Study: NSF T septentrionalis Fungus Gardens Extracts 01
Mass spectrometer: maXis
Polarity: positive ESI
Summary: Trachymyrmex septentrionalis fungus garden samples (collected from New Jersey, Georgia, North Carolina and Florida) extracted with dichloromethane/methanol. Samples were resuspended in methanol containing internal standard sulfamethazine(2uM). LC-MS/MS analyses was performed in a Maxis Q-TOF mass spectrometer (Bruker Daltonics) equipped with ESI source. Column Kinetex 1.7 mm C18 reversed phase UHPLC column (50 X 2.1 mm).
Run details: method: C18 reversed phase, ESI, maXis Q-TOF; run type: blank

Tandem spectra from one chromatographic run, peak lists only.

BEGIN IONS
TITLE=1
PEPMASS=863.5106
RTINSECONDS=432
218.8616 19
283.0115 23
296.2163 20
393.8464 18
441.2556 15
494.9270 18
502.3242 37
503.3216 22
506.3580 17
565.4998 18
571.3223 16
599.5092 43
600.4962 23
602.5245 24
603.5255 22
621.4827 32
622.4833 38
624.4426 16
663.9039 16
687.8729 16
745.4708 100
746.4818 52
748.5049 16
802.5270 24
804.5515 84
805.5665 85
806.5532 22
826.4255 16
END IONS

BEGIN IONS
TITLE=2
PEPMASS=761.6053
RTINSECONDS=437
184.0762 11
216.9805 3
239.2357 9
313.2749 10
337.2016 3
337.2768 5
350.2710 5
351.2651 3
394.2437 3
498.3747 9
499.3830 3
500.3867 2
502.4103 5
546.2928 2
573.4906 3
575.5023 100
576.5036 32
577.5063 7
671.5183 8
672.5223 5
673.5365 5
684.5724 2
685.5570 2
758.5956 4
759.6122 2
761.6068 9
END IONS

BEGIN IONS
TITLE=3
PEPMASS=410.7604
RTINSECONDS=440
181.0292 3
203.0159 3
224.1038 2
268.8665 2
291.1544 4
317.1800 5
319.1936 28
320.1954 2
321.1951 3
337.2059 100
337.2773 3
338.2090 17
339.2095 7
341.2078 3
355.2171 11
356.2236 2
359.2050 2
395.3634 3
END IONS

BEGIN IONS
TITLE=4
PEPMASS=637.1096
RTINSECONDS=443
224.0589 7
226.0473 10
227.0441 5
235.8742 4
269.9785 4
283.0388 11
328.9712 4
346.9697 8
357.0652 5
359.0395 11
361.0375 11
362.0380 5
375.9422 5
380.9380 5
417.0390 5
424.4170 6
443.2516 6
468.8138 4
471.9712 4
476.0132 6
478.0019 5
518.9554 7
608.3356 4
618.4446 6
619.0932 4
633.4071 5
634.3505 5
637.1113 100
END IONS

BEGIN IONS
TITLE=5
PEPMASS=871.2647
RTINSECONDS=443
273.9691 12
291.9908 14
337.2061 63
338.2059 29
352.2361 14
365.1066 15
454.2717 12
473.2030 12
502.3314 100
503.3393 15
524.3203 18
548.2499 18
592.2234 11
612.4039 12
627.4315 16
713.0370 10
718.7816 10
725.9376 10
801.5372 12
804.5541 20
805.4734 10
805.5598 15
837.5577 10
846.9462 10
851.4914 10
856.3676 11
867.5254 13
868.5515 11
END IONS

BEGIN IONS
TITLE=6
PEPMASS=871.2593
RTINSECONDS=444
313.2712 13
319.1907 22
337.1148 14
337.2093 71
338.2094 15
339.2076 13
458.2255 30
502.3364 100
503.3341 68
505.3271 14
554.2703 20
575.5050 19
592.2158 30
600.5167 19
612.2184 15
626.4358 14
657.3156 15
662.1793 12
675.8669 16
711.4246 14
798.6972 13
803.0793 18
804.5403 76
818.4733 16
829.9737 15
867.5255 15
869.1249 12
869.4914 12
END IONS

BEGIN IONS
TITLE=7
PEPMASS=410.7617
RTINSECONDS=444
162.9660 2
175.1456 2
183.1161 3
184.0810 3
199.1484 3
258.0432 2
262.0270 3
283.0749 2
284.0917 2
317.1794 3
319.1954 45
320.2013 14
321.1914 2
322.2227 2
337.2035 100
338.2104 17
339.2024 4
341.1929 3
341.2343 2
355.2177 18
356.2126 5
END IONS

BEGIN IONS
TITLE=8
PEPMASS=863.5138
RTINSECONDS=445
263.2401 15
283.0203 10
296.1920 10
355.2287 11
419.7707 11
440.2481 10
502.2847 13
502.3096 10
503.3224 14
550.0321 12
573.4898 10
575.5078 10
586.2955 9
599.4955 13
621.4894 29
621.5406 9
622.5093 12
688.6347 12
745.4774 59
746.4844 44
747.4811 12
782.5717 11
804.5458 100
805.5541 56
806.5544 21
809.5839 21
810.5186 11
861.5169 9
END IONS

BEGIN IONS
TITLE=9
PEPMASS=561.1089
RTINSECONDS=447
208.0259 8
209.0464 8
211.0342 7
225.0408 12
225.0902 8
281.0557 9
284.0454 10
285.0132 7
299.0490 8
300.0615 6
301.0634 11
310.3043 5
337.2020 14
354.9363 7
356.0679 7
357.0578 10
359.0285 7
377.2311 6
418.1869 8
443.2598 7
472.2299 8
474.9792 7
478.9834 9
502.3383 7
503.3387 12
519.3445 6
558.4090 7
561.1130 100
END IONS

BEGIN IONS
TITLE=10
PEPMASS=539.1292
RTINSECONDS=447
195.0579 9
223.0663 19
225.0436 100
226.0395 14
227.0379 15
228.0230 8
231.0596 8
248.0231 8
268.9821 14
281.0515 51
283.0558 11
284.0320 8
285.0200 16
299.0607 82
300.0635 36
311.2493 13
315.1467 8
324.0607 9
327.1191 8
337.2077 13
355.0690 26
356.0688 18
357.0759 12
358.2370 8
361.0170 12
364.9865 8
371.2050 7
502.3340 13
END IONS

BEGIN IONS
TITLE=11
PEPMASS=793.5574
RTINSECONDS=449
184.0711 100
185.0741 25
312.0317 13
411.2757 13
502.3259 26
514.1446 14
551.4966 15
566.1509 14
567.0226 18
575.5253 21
621.4817 25
636.2718 11
672.9074 18
680.6395 14
711.4330 32
712.4401 19
716.4586 11
745.4673 58
746.4841 24
754.4840 20
764.1454 17
782.5848 38
783.5790 22
784.5872 15
790.5236 47
791.1071 13
791.4473 14
791.6126 11
END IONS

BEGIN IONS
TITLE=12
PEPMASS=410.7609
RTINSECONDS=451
163.0165 3
258.0323 3
263.2369 9
265.2119 5
271.1516 6
281.1463 4
282.9370 7
307.0214 5
307.2658 8
309.1929 4
313.2744 4
316.0166 6
319.1935 59
319.2555 4
320.1979 6
321.1513 8
321.2289 12
333.1363 3
335.2003 4
337.2049 100
338.2082 30
339.2082 6
349.2322 6
353.2450 6
355.2106 30
356.2211 3
393.7990 4
408.3509 4
END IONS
